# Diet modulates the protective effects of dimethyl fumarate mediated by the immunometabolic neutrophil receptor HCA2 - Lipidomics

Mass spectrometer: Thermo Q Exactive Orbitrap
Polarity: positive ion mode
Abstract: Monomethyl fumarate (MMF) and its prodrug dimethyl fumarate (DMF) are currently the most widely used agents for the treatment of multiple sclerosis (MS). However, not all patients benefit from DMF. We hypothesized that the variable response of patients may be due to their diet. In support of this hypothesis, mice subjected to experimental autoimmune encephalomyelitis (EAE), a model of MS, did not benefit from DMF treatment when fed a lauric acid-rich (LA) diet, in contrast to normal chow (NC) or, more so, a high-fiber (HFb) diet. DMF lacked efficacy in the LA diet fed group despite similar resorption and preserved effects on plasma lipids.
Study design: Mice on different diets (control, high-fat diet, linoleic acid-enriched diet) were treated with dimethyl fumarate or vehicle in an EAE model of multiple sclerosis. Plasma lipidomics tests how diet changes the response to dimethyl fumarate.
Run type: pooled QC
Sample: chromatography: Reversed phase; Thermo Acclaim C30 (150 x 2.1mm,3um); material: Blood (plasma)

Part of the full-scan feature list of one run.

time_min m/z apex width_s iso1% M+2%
2.44 590.3183 8.0e6 13 32 6
2.46 568.3365 8.2e7 12 34 6
2.46 494.3213 5.3e7 12 26 5
2.53 1109.6474 1.0e7 13 60 -
2.55 544.3365 3.4e8 13 31 6
2.55 566.3184 2.3e7 15 32 -
2.55 1087.6639 1.9e7 13 57 20
2.55 526.3257 6.3e6 13 41 -
2.55 507.2454 5.3e6 11 33 -
2.60 1063.6650 5.8e7 14 56 20
2.60 1085.6478 2.1e7 17 63 -
2.65 520.3368 8.0e8 13 29 5
2.65 1039.6663 1.1e8 11 59 22
2.65 502.3262 1.9e7 13 30 7
2.65 483.2452 1.3e7 15 26 4
2.69 1061.6480 4.6e7 13 60 -
2.69 542.3184 4.2e7 18 28 -
2.69 482.3211 9.6e6 13 23 -
2.77 455.2697 2.3e7 11 29 4
2.91 546.3521 4.8e7 15 31 7
2.94 570.3520 3.0e7 12 32 6
3.11 496.3369 1.1e9 14 27 5
3.11 991.6669 1.8e8 11 53 16
3.11 1013.6487 7.4e7 11 51 20
3.11 518.3187 4.2e7 23 27 -
3.11 478.3264 3.2e7 14 26 -
3.11 1508.9782 1.1e7 11 61 -
3.11 459.2453 1.1e7 16 27 -
3.22 1017.6822 3.9e7 17 62 18
3.22 1024.7262 3.5e7 12 49 18
3.22 1039.6641 2.1e7 19 55 -
3.22 1046.7082 1.8e7 12 54 19
3.26 529.3961 3.0e8 14 29 5
3.26 1050.7418 3.7e7 11 51 17
3.26 528.3899 2.1e7 14 - -
3.26 1057.7854 1.2e7 11 54 -
3.26 511.3858 7.2e6 14 26 -
3.26 1079.7674 7.1e6 8 63 -
3.32 522.3526 5.1e8 14 29 5
3.32 544.3341 3.6e7 14 28 -
3.32 1043.6978 3.1e7 11 57 20
3.32 1072.7232 2.2e7 14 60 21
3.32 1065.6795 2.0e7 11 58 19
3.32 551.3780 1.8e7 14 27 7
3.32 504.3418 1.1e7 14 31 -
3.32 485.2611 8.4e6 14 23 -
3.49 548.3679 1.1e7 13 29 -
3.53 892.5792 6.2e6 16 93 -
3.56 870.5662 7.4e6 16 91 -
3.59 848.5535 7.9e6 16 81 -
3.59 482.3582 7.6e6 11 27 5
3.59 826.5407 6.0e6 15 92 -
3.63 510.3533 1.4e7 12 29 5
3.71 616.1746 1.2e7 18 41 10
3.78 554.1749 1.7e7 9 49 32
3.78 371.1002 1.5e7 9 30 17
3.78 355.0689 7.3e6 9 27 17
3.78 559.1299 6.2e6 9 50 33
4.03 524.3693 9.6e8 9 29 5
4.03 1047.7313 1.1e8 9 62 19
4.03 546.3507 1.1e8 14 29 5
4.03 1069.7130 1.0e8 9 60 19
4.03 487.2778 2.5e7 14 26 6
4.03 506.3588 2.4e7 9 30 5
4.03 1137.6999 8.4e6 9 67 17
4.03 1593.0744 7.7e6 9 90 39
4.03 1070.2146 7.6e6 9 26 -
4.06 550.3842 1.8e7 10 35 5
4.27 628.1954 7.5e6 9 58 41
4.40 538.3875 8.6e6 11 30 5
4.84 552.4035 6.0e6 11 33 6
6.97 675.5434 1.1e7 12 42 9
7.12 678.5057 1.8e7 13 42 10
7.12 804.5523 1.3e7 16 53 21
7.12 854.5679 1.3e7 11 54 17
7.19 701.5584 2.2e7 12 44 11
7.19 723.5400 6.7e6 12 43 10
7.23 704.5217 1.1e7 15 42 10
7.33 754.5376 1.8e7 13 47 12
7.47 830.5683 4.7e7 13 53 16
7.47 780.5525 4.1e7 17 47 13
7.47 852.5499 6.5e6 13 53 -
7.47 802.5344 5.9e6 17 49 -
7.54 752.5191 8.2e6 14 46 -
7.56 730.5372 5.9e7 14 46 12
7.71 689.5580 1.3e7 12 47 9
7.74 756.5525 1.0e8 21 47 12
7.74 778.5342 1.6e7 19 49 -
7.77 828.5489 3.1e7 15 50 -
7.80 806.5678 1.8e8 15 51 14
7.80 896.5365 6.5e6 13 53 14
7.92 599.5019 1.5e7 13 40 10
7.92 876.5575 6.7e6 13 53 -
8.04 782.5682 3.5e8 14 49 14
8.04 804.5490 5.6e7 14 47 -
8.04 872.5366 9.7e6 14 48 12
8.04 625.5176 9.1e6 10 41 11
8.09 856.5831 1.3e7 14 56 17
8.09 768.5532 1.0e7 12 46 12
8.14 575.5022 5.7e6 14 43 9
8.25 623.5026 6.2e6 12 48 -
8.34 756.5526 7.2e7 17 46 12
8.34 1194.8167 4.5e7 10 78 33
8.34 744.5527 2.3e7 15 44 11
8.34 1199.7712 1.5e7 8 77 33
8.34 778.5343 9.0e6 17 46 -
8.34 1215.7450 8.3e6 9 82 41
8.45 896.5357 1.4e7 19 52 15
8.51 806.5679 1.3e9 14 51 16
8.51 703.5731 2.8e8 14 45 11
8.51 828.5484 1.1e8 19 52 14
8.51 1612.1269 4.6e7 14 101 54
8.51 725.5548 3.9e7 17 43 10
8.51 1634.1086 3.3e7 14 106 59
8.51 1531.1144 2.1e7 14 94 48
8.51 1509.1325 1.7e7 14 87 50
8.51 770.5677 1.3e7 19 51 14
8.51 1583.1133 5.6e6 8 83 40
8.59 1660.1233 7.9e6 11 90 54
8.64 832.5823 2.2e8 15 53 15
8.64 706.5365 5.9e7 18 41 10
8.64 854.5644 2.5e7 18 52 14
8.64 599.5018 7.7e6 13 39 -
8.64 728.5190 7.0e6 16 37 -
8.69 738.6454 3.1e8 16 45 12
8.69 1566.1875 7.4e6 10 98 51
8.72 760.6268 6.4e7 16 45 10
8.72 737.6394 1.3e7 16 - -
8.72 1498.2650 6.4e6 10 80 47
8.75 792.5879 9.2e6 16 55 11
8.75 625.5175 6.2e6 16 43 -
8.80 732.5526 3.0e8 14 45 11
8.80 754.5338 4.0e7 13 44 -
8.80 739.5977 5.4e6 14 43 -
8.86 729.5890 8.0e6 17 49 -
8.86 872.5352 7.1e6 19 50 18
8.86 1536.0927 6.4e6 15 123 -
8.86 858.5976 6.0e6 21 65 20
8.90 782.5681 2.9e9 16 49 -
8.90 1564.1278 2.4e8 16 96 50
8.90 804.5484 1.1e8 19 50 -
8.90 1586.1087 4.3e7 16 108 66
8.90 1514.1118 2.6e7 12 93 -
8.90 786.5773 1.2e7 16 - -
8.90 1977.8913 9.4e6 19 61 34
8.90 1978.3924 8.9e6 9 47 20
8.90 1546.0987 8.6e6 16 94 57
8.90 1195.3286 8.4e6 16 155 -
8.90 2369.6735 8.1e6 9 46 -
8.90 1576.6222 5.9e6 23 - -
8.90 1575.1163 5.8e6 23 135 -
8.95 570.5455 6.8e7 16 37 7
8.95 1524.1189 2.1e7 13 97 46
8.95 782.5084 1.3e7 16 63 -
8.95 742.5577 6.0e6 13 36 -
9.00 1590.1416 6.8e7 13 94 49
9.00 1612.1251 1.7e7 13 99 50
9.00 1588.6234 6.1e6 15 258 -
9.07 808.5821 9.2e8 17 51 14
9.07 830.5639 6.0e7 14 49 -
9.07 1562.1092 1.5e7 18 130 -
9.07 1616.1584 1.5e7 14 106 61
9.07 820.5795 1.0e7 14 - -
9.07 805.6178 9.6e6 11 - -
9.07 1576.1212 7.4e6 19 - -
9.07 601.5175 6.5e6 14 52 -
9.12 1540.1233 1.3e8 18 77 -
9.12 1567.1456 8.7e7 14 52 -
9.12 1550.6131 1.4e7 20 120 -
9.12 1563.6199 1.3e7 18 - -
9.12 1171.3305 6.1e6 14 173 -
9.12 2320.6716 5.9e6 10 219 -
9.18 758.5684 5.5e9 17 47 12
9.18 1516.1285 8.4e8 14 94 46
9.18 780.5486 2.8e8 17 48 -
9.18 1538.1089 1.0e8 14 127 -
9.18 1538.6110 7.0e7 14 183 -
9.18 2296.6709 4.9e7 21 78 30
9.18 1917.3888 4.6e7 11 115 -
9.18 1159.3301 3.5e7 14 145 -
9.18 2295.6704 2.2e7 11 - -
9.18 1528.1224 1.5e7 21 36 -
9.18 2310.6831 1.5e7 21 34 -
9.18 1540.6206 1.4e7 17 25 -
9.18 2309.1744 1.3e7 11 119 51
9.18 1543.5894 1.2e7 11 - -
9.18 1528.6212 1.1e7 11 - -
9.18 2308.6740 1.1e7 14 - -
9.18 1951.8840 8.7e6 21 53 -
9.18 796.5215 7.5e6 17 53 -
9.18 1148.3374 7.3e6 14 97 -
9.18 1952.3892 6.1e6 21 - -
9.24 1542.1418 1.7e8 17 86 40
9.24 1527.1201 9.2e6 21 - -
9.24 2323.1868 7.8e6 14 32 27
9.24 1556.0947 7.3e6 14 111 49
9.24 1556.5984 6.8e6 14 120 -
9.24 705.5875 5.6e6 17 50 -
9.30 784.5828 1.2e9 17 48 14
9.30 1569.1621 2.8e7 23 48 20
